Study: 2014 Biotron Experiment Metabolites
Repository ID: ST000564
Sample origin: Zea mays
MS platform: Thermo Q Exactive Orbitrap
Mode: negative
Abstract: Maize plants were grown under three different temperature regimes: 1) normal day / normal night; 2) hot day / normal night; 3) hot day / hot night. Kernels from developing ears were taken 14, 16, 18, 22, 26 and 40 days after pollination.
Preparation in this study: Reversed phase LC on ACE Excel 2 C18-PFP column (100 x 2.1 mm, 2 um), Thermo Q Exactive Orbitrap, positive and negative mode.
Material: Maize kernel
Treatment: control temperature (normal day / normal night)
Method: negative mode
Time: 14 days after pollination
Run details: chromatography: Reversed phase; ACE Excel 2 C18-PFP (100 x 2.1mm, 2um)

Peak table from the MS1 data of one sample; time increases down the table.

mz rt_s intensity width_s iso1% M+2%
347.059 860 1.9e5 5 - -
140.986 860 1.7e5 5 - -
409.236 860 1.2e5 10 23 -
340.203 861 1.2e5 20 - -
265.127 861 2.4e5 5 17 7
113.017 862 5.0e4 5 - -
299.259 863 1.2e5 10 - -
140.986 865 1.6e5 1 - -
239.067 865 2.2e5 5 12 -
449.219 866 5.4e4 4 19 -
113.018 866 4.5e4 6 - -
985.610 867 4.5e5 31 - -
307.195 867 4.2e5 6 16 -
267.196 868 9.2e4 6 18 -
435.251 868 5.4e4 14 - -
140.986 868 1.9e5 5 - -
986.616 870 2.6e5 30 - -
112.954 870 5.0e4 9 - -
425.257 871 3.0e5 5 21 4
140.986 872 1.7e5 4 - -
987.616 873 1.0e5 31 28 -
469.283 873 1.5e5 4 19 -
513.311 874 5.9e4 4 36 -
112.972 875 7.5e4 4 - -
286.944 876 3.5e5 5 13 100
257.212 876 6.3e4 5 14 -
290.938 877 1.1e5 5 15 14
313.239 877 1.5e5 8 21 -
269.212 878 1.0e5 6 - -
227.077 878 6.2e4 341 - -
480.309 879 7.6e4 6 27 -
308.223 881 4.6e4 5 - -
253.127 882 1.9e5 6 18 -
140.986 882 1.9e5 11 - -
113.017 882 5.0e4 8 - -
445.299 883 9.2e4 15 - -
449.257 883 5.3e4 22 - -
363.215 883 9.1e4 5 - -
277.144 884 6.0e4 5 - -
369.220 884 4.8e4 25 - -
181.071 885 2.4e5 404 - -
515.238 885 1.6e5 22 26 -
140.986 886 1.9e5 2 - -
112.954 886 4.6e4 9 - -
215.033 887 8.1e4 81 - -
140.986 888 1.8e5 1 - -
112.972 888 7.3e4 11 - -
100.961 888 8.3e4 74 - -
583.227 889 4.5e4 20 33 -
351.221 889 2.2e5 5 21 -
140.986 889 1.9e5 4 - -
901.505 889 1.0e5 50 - -
333.219 889 7.6e4 13 23 -
308.223 889 5.2e4 5 - -
142.982 890 1.4e5 38 - -
833.608 890 9.5e4 47 - -
363.214 891 8.2e4 6 - -
113.017 893 4.7e4 3 - -
902.512 894 5.6e4 46 - -
269.212 896 1.9e5 5 16 -
833.607 896 9.8e4 6 - -
239.060 897 1.1e5 6 - -
644.960 897 7.3e4 21 18 -
345.186 897 4.9e4 5 25 -
140.986 898 1.9e5 4 - -
395.246 898 1.1e5 5 21 -
479.081 898 1.1e5 6 29 -
794.516 899 5.6e4 38 - -
321.210 900 4.4e5 6 18 -
112.954 900 4.6e4 9 - -
140.986 900 1.7e5 1 - -
439.273 901 6.0e4 5 23 -
745.504 902 2.0e5 173 - -
793.514 902 1.1e5 40 - -
98.955 902 1.0e5 110 - -
782.495 903 2.6e5 42 - -
862.553 903 4.3e4 68 33 -
112.953 904 4.3e4 4 - -
249.149 905 2.1e5 5 17 -
850.484 905 8.7e4 30 - -
113.017 905 4.4e4 3 - -
746.505 906 9.1e4 182 - -
783.498 906 1.5e5 33 - -
861.549 906 7.9e4 163 - -
569.365 906 5.1e4 9 - -
851.485 906 4.6e4 29 - -
568.361 907 1.7e5 9 - -
112.954 907 4.2e4 7 - -
140.986 908 1.9e5 5 - -
740.524 910 1.1e5 51 - -
113.017 910 4.3e4 8 - -
311.222 911 7.2e4 6 18 -
339.215 911 4.9e4 5 - -
271.227 912 2.8e5 5 18 -
741.528 912 4.6e4 45 - -
100.961 913 1.1e5 22 - -
269.212 914 3.0e5 5 21 -
337.199 914 5.6e4 5 - -
87.008 915 1.6e5 2 - -
363.215 915 6.2e4 5 23 -
296.231 916 7.0e4 7 - -
326.189 916 5.1e4 5 25 -
399.275 916 4.3e4 5 - -
100.961 918 9.9e4 4 - -
112.954 918 4.5e4 8 - -
140.986 918 2.0e5 13 - -
106.041 919 8.6e4 1 - -
87.008 919 1.6e5 9 - -
387.114 923 1.8e5 404 - -
100.961 923 1.0e5 4 - -
112.972 923 6.3e4 8 - -
140.986 924 1.8e5 4 - -
951.584 925 8.7e4 28 72 -
297.243 926 1.2e5 9 - -
100.961 926 1.3e5 7 - -
87.008 929 1.5e5 8 - -
341.109 929 4.7e4 48 - -
295.227 931 3.9e5 6 20 3
363.215 931 6.4e4 6 19 -
112.972 932 4.3e4 6 - -
140.986 933 1.8e5 5 - -
356.186 934 1.3e5 6 - -
112.954 934 4.4e4 3 - -
694.956 935 5.4e4 25 - -
140.986 936 1.8e5 4 - -
87.008 937 1.6e5 8 - -
751.075 937 1.3e5 9 48 24
144.977 937 7.6e4 93 - -
113.017 937 4.2e4 6 - -
387.156 938 6.0e4 5 20 -
100.961 940 1.1e5 3 - -
140.986 941 1.8e5 3 - -
140.986 943 2.0e5 3 - -
98.955 943 1.0e5 31 - -
112.953 943 4.4e4 4 - -
988.632 944 3.8e5 25 - -
140.986 946 2.0e5 2 - -
87.008 946 1.5e5 8 - -
100.961 946 1.1e5 4 - -
989.635 946 1.4e5 28 - -
326.233 947 4.3e4 6 - -
440.329 948 4.8e4 10 41 -
104.954 948 1.2e5 20 - -
113.017 948 4.7e4 10 - -
142.982 950 1.7e5 62 - -
239.060 951 8.8e4 6 - -
313.078 952 5.1e4 6 - -
112.972 952 6.8e4 15 - -
271.227 953 4.4e4 33 - -
140.986 953 1.9e5 3 - -
142.982 955 1.7e5 2 - -
98.955 955 1.1e5 11 - -
144.977 956 8.7e4 14 - -
814.531 956 6.9e4 22 - -
140.986 956 1.9e5 4 - -
423.252 957 5.1e4 34 - -
112.955 957 4.4e4 2 - -
857.520 958 1.3e5 25 - -
815.533 958 4.8e4 24 - -
892.547 958 1.6e5 28 - -
813.528 958 1.2e5 28 - -
112.954 958 4.6e4 2 - -
858.522 959 7.1e4 25 - -
826.565 959 1.1e5 28 18 -
893.553 959 5.3e4 23 - -
140.986 960 1.9e5 2 - -
959.534 960 4.8e4 24 61 -
112.972 960 6.5e4 3 - -
98.955 961 1.1e5 5 - -
891.547 961 3.0e5 26 - -
144.977 961 8.7e4 20 - -
356.186 962 2.0e5 6 26 -
811.524 963 4.6e4 85 - -
112.954 963 4.6e4 5 - -
87.008 964 1.5e5 23 - -
810.522 964 1.4e5 84 - -
113.017 964 4.9e4 3 - -
140.986 965 1.9e5 5 - -
98.955 965 1.1e5 4 - -
112.972 965 7.2e4 13 - -
142.982 966 1.8e5 22 - -
100.961 974 1.3e5 36 - -
253.217 974 4.4e4 5 - -
681.295 976 8.7e4 5 42 10
809.516 977 2.8e5 86 - -
837.542 977 4.4e4 74 - -
831.504 978 5.2e4 29 55 -
835.535 978 3.0e5 80 - -
800.590 978 7.4e4 22 - -
903.522 979 4.4e4 70 - -
113.017 981 4.7e4 9 - -
836.537 982 1.4e5 79 - -
140.986 982 2.1e5 5 - -
106.041 982 1.4e5 1 - -
533.182 983 2.5e5 8 29 -
142.982 983 1.8e5 7 - -
347.219 984 6.0e4 5 23 -
87.008 984 1.4e5 16 - -
106.041 985 2.2e5 1 - -
279.233 985 1.7e5 6 22 -
486.398 985 8.9e4 109 - -
415.208 985 4.8e4 5 - -
877.507 985 4.3e4 77 - -
140.986 986 2.2e5 5 - -
142.982 986 1.8e5 7 - -
407.203 988 9.6e4 24 - -
140.986 990 2.2e5 2 - -
140.986 991 2.1e5 2 - -
621.436 996 6.3e4 10 - -
140.986 997 2.1e5 4 - -
520.909 997 6.1e4 110 - -
829.581 997 5.3e4 91 - -
112.972 998 9.4e4 7 - -
142.982 998 2.0e5 7 - -
140.986 1000 2.0e5 2 - -
98.955 1000 1.4e5 35 - -
112.953 1000 5.1e4 24 - -
695.465 1001 1.4e5 153 - -
870.547 1001 1.7e5 88 - -
142.982 1002 2.2e5 7 - -
98.955 1003 1.5e5 5 - -
499.211 1003 8.0e4 50 - -
113.018 1003 5.9e4 10 - -
140.986 1005 2.2e5 5 - -
129.976 1005 3.5e5 81 - -
144.977 1006 1.2e5 43 - -
142.982 1007 2.2e5 2 - -
837.483 1007 4.2e4 4 46 -
112.982 1007 1.4e5 42 - -
452.922 1007 1.3e5 116 - -
144.923 1007 4.9e4 93 - -
136.863 1008 1.1e5 164 - -
844.608 1008 4.9e4 62 56 -
157.012 1008 2.4e5 207 - -
98.955 1008 1.5e5 7 - -
126.905 1008 9.2e4 66 - -
871.552 1008 8.2e4 86 - -
98.972 1008 6.9e4 84 - -
254.043 1008 4.3e4 19 - -
696.470 1008 6.2e4 145 - -
112.999 1009 2.6e5 5 - -
87.008 1009 2.2e5 27 - -
112.954 1009 5.6e4 8 - -
536.180 1010 5.7e4 78 - -
344.978 1010 4.5e4 27 - -
671.467 1010 9.5e4 74 - -
900.593 1010 6.1e4 60 - -
100.961 1011 1.6e5 36 - -
740.514 1011 8.5e4 13 25 -
154.996 1011 5.0e4 27 - -
146.966 1011 4.5e4 53 - -
91.003 1011 1.2e5 1 - -
313.078 1011 4.6e4 5 - -
111.007 1012 1.0e5 30 - -
803.564 1012 4.5e5 181 40 -
535.178 1012 1.7e5 97 - -
144.992 1012 1.1e5 126 - -
858.623 1012 9.6e4 63 - -
407.203 1012 6.4e4 9 - -
938.537 1012 6.0e4 65 - -
892.533 1012 4.6e4 24 - -
162.982 1013 1.8e5 147 - -
806.494 1013 1.0e5 14 49 -
112.972 1013 9.7e4 13 - -
90.994 1013 4.3e4 12 - -
294.982 1013 4.2e4 34 - -
118.993 1013 5.5e4 220 - -
834.614 1013 4.9e4 93 - -
127.015 1014 9.6e4 25 - -
825.549 1014 1.2e5 25 - -
134.865 1015 2.6e5 163 - -
672.469 1015 4.4e4 47 - -
142.996 1015 7.2e4 102 - -
859.627 1015 5.1e4 49 49 -
831.597 1016 1.5e5 65 - -
197.963 1016 5.2e4 27 - -
883.597 1016 4.6e4 11 43 -
92.007 1016 1.8e5 83 - -
748.520 1016 8.1e4 46 31 -
218.067 1016 4.9e4 72 - -
833.612 1017 1.5e5 97 - -
824.543 1017 2.5e5 25 - -
816.613 1017 1.0e5 13 31 -
830.591 1017 2.6e5 85 - -
98.955 1017 1.5e5 6 - -
128.035 1017 9.5e4 245 - -
194.988 1018 1.2e5 95 - -
882.590 1018 8.1e4 12 - -
805.577 1018 6.5e4 34 - -
132.868 1018 4.2e5 187 - -
721.502 1018 1.9e5 49 - -
98.955 1018 1.6e5 2 - -
75.008 1018 8.5e4 99 - -
141.067 1018 5.4e4 63 - -
111.020 1019 3.9e5 181 - -
100.961 1019 1.6e5 2 - -
264.072 1019 4.4e4 37 - -
140.986 1019 1.9e5 6 - -
605.406 1019 5.6e4 3 35 -
240.929 1019 5.4e4 29 - -
104.954 1020 2.1e5 71 - -
142.982 1020 1.8e5 3 - -
244.985 1020 8.3e4 83 - -
898.578 1020 5.2e4 57 59 -
688.493 1020 5.1e4 6 43 -
160.062 1021 4.3e5 2 - -
124.015 1021 4.3e5 2 - -
123.031 1021 3.9e5 2 - -
174.042 1021 3.8e5 1 - -
171.067 1021 3.8e5 4 8 25
133.015 1021 3.3e5 2 - -
197.058 1021 3.0e5 2 - -
148.051 1021 2.9e5 4 - -
168.044 1021 2.6e5 1 - -
165.041 1021 2.3e5 4 - -
160.039 1021 2.2e5 4 - -
171.055 1021 2.2e5 3 - -
163.062 1021 2.2e5 2 - -
186.078 1021 2.1e5 3 - -
175.062 1021 2.1e5 2 - -
121.015 1021 2.1e5 3 - -
211.073 1021 2.1e5 2 - -
186.042 1021 1.9e5 1 - -
138.031 1021 1.9e5 5 - -
171.031 1021 1.9e5 5 - -
198.078 1021 1.9e5 3 - -
185.058 1021 1.8e5 2 - -
176.057 1021 1.7e5 2 - -
209.058 1021 1.7e5 3 - -
146.023 1021 1.7e5 3 - -
98.036 1021 1.7e5 2 - -
174.078 1021 1.6e5 2 - -
148.063 1021 1.6e5 1 - -
199.074 1021 1.5e5 2 - -
146.060 1021 1.5e5 5 - -
200.058 1021 1.5e5 2 - -
136.015 1021 1.5e5 3 - -
185.046 1021 1.4e5 4 - -
173.070 1021 1.4e5 3 - -
171.042 1021 1.3e5 3 - -
162.042 1021 1.3e5 2 - -
160.026 1021 1.2e5 2 - -
208.063 1021 1.2e5 4 - -
198.042 1021 1.1e5 2 - -
195.042 1021 1.1e5 2 - -
197.070 1021 9.4e4 4 - -
210.066 1021 8.6e4 2 - -
126.031 1021 8.6e4 2 - -
169.027 1021 8.5e4 2 - -
151.062 1021 8.4e4 2 - -
221.058 1021 8.4e4 3 - -
189.041 1021 8.1e4 4 - -
212.058 1021 7.4e4 4 - -
197.047 1021 7.4e4 4 - -
140.046 1021 7.3e4 3 - -
225.089 1021 7.2e4 2 - -
202.073 1021 7.2e4 2 - -
152.046 1021 7.0e4 3 - -
163.026 1021 6.5e4 2 - -
150.054 1021 6.5e4 2 - -
174.031 1021 6.3e4 4 - -
190.073 1021 6.2e4 2 - -
200.081 1021 6.1e4 1 - -
199.062 1021 5.9e4 2 - -
178.955 1021 5.8e4 2 - -
96.020 1021 5.6e4 5 - -
176.046 1021 5.5e4 4 - -
161.083 1021 5.5e4 4 - -
148.027 1021 5.4e4 4 - -
163.039 1021 5.3e4 5 - -
210.053 1021 5.0e4 3 - -
191.057 1021 4.9e4 2 - -
162.067 1021 4.9e4 1 - -
209.070 1021 4.2e4 4 - -
144.020 1021 4.5e5 5 7 -
142.028 1021 4.5e5 6 - -
144.031 1021 4.5e5 4 - -
150.031 1021 4.4e5 4 - -
167.036 1021 4.2e5 5 - -
93.020 1021 4.2e5 5 - -
168.031 1021 4.0e5 4 - -
154.028 1021 4.0e5 6 - -
80.025 1021 3.9e5 5 - -
158.036 1021 3.7e5 4 - -
173.046 1021 3.6e5 3 10 21
109.004 1021 3.6e5 6 - -
82.017 1021 3.5e5 7 - -
196.063 1021 3.3e5 4 16 20
94.041 1021 3.2e5 9 - -
169.039 1021 3.1e5 5 - -
156.044 1021 3.1e5 5 - -
109.028 1021 3.0e5 3 - -
133.028 1021 2.8e5 5 - -
94.004 1021 2.8e5 5 - -
171.934 1021 2.7e5 5 - -
167.939 1021 2.6e5 5 - -
129.021 1021 2.5e5 5 - -
183.042 1021 2.4e5 2 - -
121.041 1021 2.3e5 7 - -
135.044 1021 2.3e5 4 - -
